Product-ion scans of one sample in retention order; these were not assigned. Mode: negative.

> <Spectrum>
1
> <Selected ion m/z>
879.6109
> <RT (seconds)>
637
[96.9597,1000]
[540.2869,295]
[568.2816,406]
[877.9746,208]

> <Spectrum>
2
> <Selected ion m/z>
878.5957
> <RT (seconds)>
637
[96.9598,20]
[522.2762,6]
[540.2863,7]
[568.2813,12]
[876.5269,6]
[876.6262,6]
[876.9744,6]
[878.5964,1000]

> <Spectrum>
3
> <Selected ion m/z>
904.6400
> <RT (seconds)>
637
[96.9598,33]
[568.2814,20]
[904.6426,1000]

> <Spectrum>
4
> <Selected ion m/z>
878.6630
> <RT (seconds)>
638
[96.9597,13]
[568.2818,8]
[878.6751,1000]

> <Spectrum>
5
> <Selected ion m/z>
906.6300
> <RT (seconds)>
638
[96.9599,9]
[878.6074,12]
[879.6102,6]
[904.6188,8]
[906.6276,1000]

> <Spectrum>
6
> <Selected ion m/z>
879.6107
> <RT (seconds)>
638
[96.9598,45]
[241.0025,10]
[522.2738,9]
[540.2880,13]
[568.2826,19]
[877.7948,9]
[878.0047,8]
[878.0935,9]
[879.6189,1000]

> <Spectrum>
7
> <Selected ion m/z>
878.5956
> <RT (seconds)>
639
[96.9598,19]
[568.2824,11]
[878.5977,1000]

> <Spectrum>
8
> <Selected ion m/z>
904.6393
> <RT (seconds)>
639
[96.9594,42]
[903.0831,22]
[904.6425,1000]

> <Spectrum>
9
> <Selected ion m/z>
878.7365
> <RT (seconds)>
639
[96.9597,1000]
[568.2817,518]

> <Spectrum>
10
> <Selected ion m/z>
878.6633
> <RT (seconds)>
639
[96.9599,19]
[522.2776,6]
[540.2856,7]
[568.2825,11]
[876.5200,7]
[876.6890,6]
[876.9833,6]
[877.1620,6]
[878.6754,1000]

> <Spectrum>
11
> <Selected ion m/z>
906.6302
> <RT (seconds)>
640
[96.9594,13]
[878.6058,16]
[879.6092,10]
[880.6100,5]
[904.6199,12]
[906.6201,1000]

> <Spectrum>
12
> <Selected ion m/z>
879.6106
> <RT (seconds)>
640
[96.9598,66]
[522.2765,15]
[540.2868,17]
[568.2820,26]
[877.9840,17]
[878.0942,16]
[879.6126,1000]

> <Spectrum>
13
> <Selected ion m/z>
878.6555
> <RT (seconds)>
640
[96.9599,1000]
[568.2816,493]

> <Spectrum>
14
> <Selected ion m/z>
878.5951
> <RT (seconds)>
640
[96.9600,16]
[568.2812,10]
[878.5978,1000]

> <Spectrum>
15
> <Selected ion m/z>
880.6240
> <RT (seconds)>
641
[96.9595,1000]
[541.2923,208]
[569.2843,224]

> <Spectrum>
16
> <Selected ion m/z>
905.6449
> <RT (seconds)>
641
[96.9595,1000]
[540.2870,326]
[568.2815,309]

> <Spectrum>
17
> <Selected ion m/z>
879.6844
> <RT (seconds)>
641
[96.9597,70]
[241.0027,17]
[540.2866,19]
[568.2827,25]
[878.0709,15]
[878.1650,18]
[879.6833,1000]

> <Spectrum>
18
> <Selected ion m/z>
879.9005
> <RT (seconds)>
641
[96.9597,56]
[879.8977,1000]

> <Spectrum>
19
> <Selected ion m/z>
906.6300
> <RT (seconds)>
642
[96.9597,11]
[878.6055,18]
[879.6125,8]
[904.6231,11]
[906.6202,1000]

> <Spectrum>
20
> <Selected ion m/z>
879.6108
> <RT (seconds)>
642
[96.9596,35]
[241.0022,8]
[522.2754,7]
[540.2855,9]
[568.2809,14]
[877.7617,7]
[877.8624,11]
[878.0411,7]
[879.6064,1000]

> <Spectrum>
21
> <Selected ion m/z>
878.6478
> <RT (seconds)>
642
[96.9600,1000]
[568.2802,530]

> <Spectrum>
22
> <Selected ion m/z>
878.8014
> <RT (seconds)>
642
[96.9599,41]
[540.2867,15]
[568.2822,26]
[877.2572,16]
[878.7992,1000]

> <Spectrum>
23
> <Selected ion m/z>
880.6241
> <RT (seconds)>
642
[96.9598,1000]
[569.2855,255]

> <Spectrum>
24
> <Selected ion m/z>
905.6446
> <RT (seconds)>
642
[96.9594,1000]
[568.2804,353]

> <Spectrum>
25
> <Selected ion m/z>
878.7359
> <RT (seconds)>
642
[96.9599,1000]
[568.2820,470]
[876.9203,421]

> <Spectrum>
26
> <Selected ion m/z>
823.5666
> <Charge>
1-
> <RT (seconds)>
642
[539.2913,6]
[823.5651,1000]

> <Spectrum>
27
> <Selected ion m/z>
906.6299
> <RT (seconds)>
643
[96.9595,8]
[878.6047,8]
[879.6077,5]
[904.6220,6]
[906.6278,1000]

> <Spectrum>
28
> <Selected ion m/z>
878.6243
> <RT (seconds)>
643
[96.9600,37]
[568.2810,22]
[878.6179,1000]

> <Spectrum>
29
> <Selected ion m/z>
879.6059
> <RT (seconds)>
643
[96.9597,41]
[540.2860,14]
[568.2820,17]
[879.5969,1000]

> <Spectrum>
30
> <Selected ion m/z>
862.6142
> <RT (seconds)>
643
[96.9595,1000]

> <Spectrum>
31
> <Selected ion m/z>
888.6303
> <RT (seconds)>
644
[283.2440,18]
[283.2643,14]
[327.2329,37]
[508.3421,10]
[818.5733,311]
[818.7327,11]
[888.6294,1000]

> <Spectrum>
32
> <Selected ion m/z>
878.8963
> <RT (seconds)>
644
[96.9598,39]
[241.0025,7]
[522.2742,8]
[540.2867,9]
[568.2818,13]
[876.2025,12]
[876.6262,10]
[876.7961,8]
[876.8745,7]
[877.1542,7]
[877.2877,10]
[878.8989,1000]

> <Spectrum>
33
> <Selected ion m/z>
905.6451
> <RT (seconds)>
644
[96.9595,1000]
[540.2868,309]
[568.2833,397]

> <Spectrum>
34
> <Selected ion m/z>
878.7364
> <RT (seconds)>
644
[96.9597,1000]
[241.0026,257]
[522.2734,305]
[540.2873,356]
[568.2818,597]
[876.4983,268]
[876.6374,242]
[876.8794,352]
[877.0951,247]

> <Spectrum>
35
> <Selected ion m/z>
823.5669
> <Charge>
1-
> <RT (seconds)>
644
[539.2904,8]
[823.5752,1000]

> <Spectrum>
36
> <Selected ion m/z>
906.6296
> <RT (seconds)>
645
[96.9596,11]
[878.6074,11]
[879.6115,9]
[904.6221,10]
[906.6186,1000]

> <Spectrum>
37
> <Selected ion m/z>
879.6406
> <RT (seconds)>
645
[96.9595,30]
[879.6510,1000]

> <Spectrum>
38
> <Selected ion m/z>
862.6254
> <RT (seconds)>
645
[96.9594,1000]

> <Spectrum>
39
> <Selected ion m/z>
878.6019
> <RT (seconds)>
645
[96.9597,1000]

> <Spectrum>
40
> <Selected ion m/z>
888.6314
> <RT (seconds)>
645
[96.9595,10]
[283.2440,17]
[283.2650,13]
[327.2336,37]
[508.3416,11]
[818.5733,299]
[888.6371,1000]

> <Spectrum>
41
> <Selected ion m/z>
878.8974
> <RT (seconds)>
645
[96.9598,1000]
[568.2805,476]

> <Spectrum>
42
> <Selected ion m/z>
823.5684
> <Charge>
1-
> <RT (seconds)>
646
[539.2929,8]
[823.5754,1000]

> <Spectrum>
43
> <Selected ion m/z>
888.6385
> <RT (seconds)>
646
[96.9596,78]
[283.2432,43]
[283.2648,45]
[327.2336,139]
[508.3427,39]
[818.5739,1000]

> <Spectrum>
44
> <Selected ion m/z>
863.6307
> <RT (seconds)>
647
[96.9597,1000]

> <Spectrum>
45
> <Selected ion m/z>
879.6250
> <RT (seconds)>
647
[96.9595,1000]
[568.2802,434]

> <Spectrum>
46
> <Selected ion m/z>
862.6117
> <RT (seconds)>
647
[96.9597,1000]

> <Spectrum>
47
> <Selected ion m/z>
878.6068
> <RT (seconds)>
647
[96.9597,7]
[878.5977,1000]

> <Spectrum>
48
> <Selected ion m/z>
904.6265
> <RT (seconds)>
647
[96.9598,1000]

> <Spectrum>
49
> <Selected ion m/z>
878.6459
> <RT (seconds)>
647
[96.9599,5]
[878.6507,1000]

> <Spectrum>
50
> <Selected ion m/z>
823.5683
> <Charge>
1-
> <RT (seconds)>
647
[96.9597,5]
[539.2924,9]
[823.5748,1000]

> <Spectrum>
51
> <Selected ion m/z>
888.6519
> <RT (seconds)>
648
[96.9597,187]
[818.5743,1000]

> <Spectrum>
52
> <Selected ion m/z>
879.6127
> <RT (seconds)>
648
[96.9595,11]
[879.6169,1000]

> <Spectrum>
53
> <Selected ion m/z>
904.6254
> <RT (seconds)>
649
[904.6230,1000]
[904.7465,45]
[905.0229,9]

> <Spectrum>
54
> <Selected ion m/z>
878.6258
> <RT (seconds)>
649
[877.6311,21]
[878.3434,6]
[878.4289,5]
[878.5014,9]
[878.5945,1000]
[878.7311,141]
[878.7928,157]
[879.0039,29]
[879.0686,17]

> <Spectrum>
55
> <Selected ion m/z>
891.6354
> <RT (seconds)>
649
[283.2437,7]
[283.2643,7]
[327.2336,16]
[818.5734,86]
[819.5763,45]
[820.5843,21]
[821.5880,6]
[891.6335,1000]

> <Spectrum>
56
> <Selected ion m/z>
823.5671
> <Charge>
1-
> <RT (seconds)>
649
[823.4667,5]
[823.5658,1000]
[823.6842,71]
[823.7186,33]
[823.7464,44]
[823.7806,30]
[823.8471,18]
[823.8833,13]
[823.9134,8]
[823.9853,6]
[824.0411,8]

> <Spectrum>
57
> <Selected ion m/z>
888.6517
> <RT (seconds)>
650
[96.9594,40]
[818.5745,57]
[888.6394,1000]

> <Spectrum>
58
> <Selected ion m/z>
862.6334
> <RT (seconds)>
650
[96.9596,36]
[860.9032,10]
[861.0750,13]
[862.6242,1000]

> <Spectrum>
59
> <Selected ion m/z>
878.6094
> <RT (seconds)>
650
[877.6298,20]
[878.5989,1000]
[878.7294,83]
[879.0681,11]

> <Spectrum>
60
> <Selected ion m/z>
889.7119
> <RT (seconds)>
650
[96.9596,1000]
[818.5743,908]
[819.5770,447]
